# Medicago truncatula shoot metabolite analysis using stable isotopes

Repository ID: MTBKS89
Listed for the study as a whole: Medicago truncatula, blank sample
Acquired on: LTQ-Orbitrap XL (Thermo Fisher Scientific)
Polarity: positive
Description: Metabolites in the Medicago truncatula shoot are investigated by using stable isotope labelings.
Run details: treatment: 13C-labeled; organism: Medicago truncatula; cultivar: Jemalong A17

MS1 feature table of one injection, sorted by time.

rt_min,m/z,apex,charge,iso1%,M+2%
5.68,429.241,2.4e5,-,-,-
5.68,166.081,2.2e5,-,-,-
5.68,176.894,2.1e5,-,-,-
5.68,165.078,1.8e5,-,-,-
5.68,462.767,1.7e5,-,-,-
5.68,205.040,1.4e5,-,-,-
5.68,210.882,1.4e5,-,-,-
5.70,315.950,5.8e5,-,-,-
5.70,399.912,3.3e5,-,-,-
5.70,200.053,3.1e5,-,-,-
5.70,199.050,2.7e5,-,-,-
5.70,238.009,2.6e5,-,-,-
5.73,303.057,6.1e5,-,-,-
5.73,198.190,5.5e5,-,-,-
5.73,214.078,5.3e5,-,-,-
5.73,221.093,4.7e5,-,-,-
5.73,195.180,3.7e5,-,-,-
5.73,190.163,3.7e5,-,-,-
5.73,191.167,3.7e5,-,-,-
5.73,192.170,2.9e5,-,-,-
5.73,194.177,2.3e5,-,-,-
5.75,317.072,3.1e5,-,-,-
5.75,179.129,3.1e5,-,-,-
5.75,316.069,2.6e5,-,-,-
5.75,112.896,1.7e5,-,-,-
5.75,315.065,1.3e5,-,-,-
5.77,105.065,4.9e5,-,-,-
5.77,104.062,1.3e5,-,-,-
5.79,162.097,6.2e5,-,-,-
5.79,177.028,6.2e5,-,-,-
5.79,172.020,5.5e5,-,-,-
5.79,161.094,5.0e5,-,-,-
5.79,160.090,2.4e5,-,-,-
5.82,108.057,5.7e5,-,-,-
5.82,158.053,4.2e5,-,-,-
5.84,674.319,2.8e5,-,-,-
5.84,810.386,2.7e5,2,79,-
5.84,538.252,2.2e5,2,96,-
5.84,951.470,2.2e5,-,-,-
5.84,769.379,1.8e5,-,-,-
5.84,266.118,1.7e5,-,-,-
5.84,576.947,1.7e5,-,-,-
5.84,1036.496,1.5e5,-,-,-
5.84,577.017,1.4e5,-,-,-
5.86,811.390,6.5e5,2,53,-
5.86,678.333,6.3e5,2,77,-
5.86,676.326,5.2e5,2,63,-
5.86,946.454,5.0e5,-,-,-
5.86,675.323,4.4e5,2,66,-
5.86,544.774,4.2e5,-,-,-
5.86,1082.520,3.8e5,-,-,-
5.86,1039.840,3.4e5,-,-,-
5.86,743.857,3.2e5,2,86,-
5.86,811.724,3.2e5,3,126,-
5.86,608.292,2.9e5,-,-,-
5.86,182.132,2.8e5,-,-,-
5.86,200.149,2.6e5,-,-,-
5.86,767.037,2.5e5,3,95,-
5.86,274.138,2.2e5,-,-,-
5.86,1083.190,2.1e5,3,217,-
5.86,1085.530,2.1e5,1,50,-
5.86,901.097,2.1e5,3,151,-
5.86,809.382,2.1e5,-,-,-
5.86,946.956,2.1e5,-,-,-
5.86,742.854,2.1e5,-,-,-
5.86,1081.517,2.0e5,-,-,-
5.86,945.450,1.9e5,2,120,-
5.86,877.919,1.9e5,2,123,-
5.86,607.791,1.9e5,-,-,-
5.86,188.635,1.8e5,-,-,-
5.86,890.073,1.6e5,-,-,-
5.86,188.643,1.6e5,-,-,-
5.86,766.369,1.6e5,-,-,-
5.86,188.611,1.6e5,-,-,-
5.86,402.185,1.5e5,-,-,-
5.86,945.784,1.4e5,-,-,-
5.86,188.647,1.4e5,-,-,-
5.86,188.608,1.4e5,-,-,-
5.86,936.097,1.3e5,-,-,-
5.86,473.100,1.3e5,-,-,-
5.86,748.373,1.2e5,-,-,-
5.89,609.797,5.6e5,2,113,-
5.89,404.192,5.6e5,-,-,-
5.89,119.044,5.0e5,-,-,-
5.89,539.256,4.9e5,2,72,-
5.89,267.121,4.9e5,-,-,-
5.89,947.958,4.7e5,2,158,-
5.89,680.339,4.7e5,1,31,-
5.89,608.794,3.7e5,2,116,-
5.89,813.898,3.7e5,1,70,-
5.89,947.122,3.5e5,3,194,-
5.89,812.894,3.4e5,-,-,-
5.89,948.962,2.9e5,1,90,-
5.89,118.041,2.3e5,-,-,-
5.89,1084.190,2.3e5,1,75,-
5.89,1037.163,2.1e5,3,114,-
5.89,950.132,2.1e5,3,175,-
5.89,855.742,2.1e5,3,127,-
5.89,188.628,2.0e5,-,-,-
5.89,188.624,2.0e5,-,-,-
